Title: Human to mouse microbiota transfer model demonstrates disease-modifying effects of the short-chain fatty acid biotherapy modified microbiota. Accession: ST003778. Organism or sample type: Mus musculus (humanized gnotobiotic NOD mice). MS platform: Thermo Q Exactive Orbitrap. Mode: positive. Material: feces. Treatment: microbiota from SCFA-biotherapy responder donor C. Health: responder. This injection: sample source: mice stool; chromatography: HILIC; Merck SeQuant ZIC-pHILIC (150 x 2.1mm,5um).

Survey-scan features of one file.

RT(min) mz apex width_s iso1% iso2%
2.77 141.1138 1.2e6 110 - -
2.88 121.0651 5.2e6 35 8 -
2.88 138.0917 2.2e6 38 10 -
3.02 742.5349 9.5e5 14 47 -
3.04 884.5442 1.8e6 14 63 32
3.04 942.5485 1.2e6 16 - -
3.06 740.5196 2.3e6 19 - -
3.06 716.5240 1.8e6 15 - -
3.07 561.4894 1.7e6 16 44 -
3.07 925.5185 1.4e6 19 51 -
3.07 672.4997 1.1e6 17 52 -
3.07 563.5030 1.1e6 14 43 -
3.09 578.5185 3.8e6 18 40 -
3.09 580.5340 1.5e6 16 46 -
3.09 559.4729 1.2e6 19 41 -
3.09 655.5247 1.1e6 15 - -
3.10 576.5038 2.0e6 21 - -
3.10 555.4820 1.5e6 24 - -
3.10 593.4982 1.3e6 21 - -
3.10 757.5529 9.8e5 32 - -
3.10 926.7685 9.7e5 15 - -
3.12 612.5140 2.6e6 22 - -
3.12 641.5118 2.1e6 27 - -
3.12 610.5026 1.3e6 25 61 -
3.12 741.5242 1.2e6 17 - -
3.12 552.5013 1.1e6 23 - -
3.13 568.4949 3.2e6 23 - -
3.13 574.4858 9.7e5 20 - -
3.15 554.4787 3.7e6 22 - -
3.15 592.4949 3.2e6 18 - -
3.15 577.4813 2.5e6 22 - -
3.15 672.5554 1.4e6 21 - -
3.16 658.5401 4.3e6 20 46 -
3.16 613.5217 1.3e6 21 63 -
3.16 684.2034 1.2e6 13 64 -
3.16 644.5187 1.1e6 34 - -
3.16 611.4979 1.0e6 29 - -
3.18 656.5272 1.6e6 22 - -
3.18 540.4643 1.5e6 31 38 -
3.18 739.5003 1.3e6 18 - -
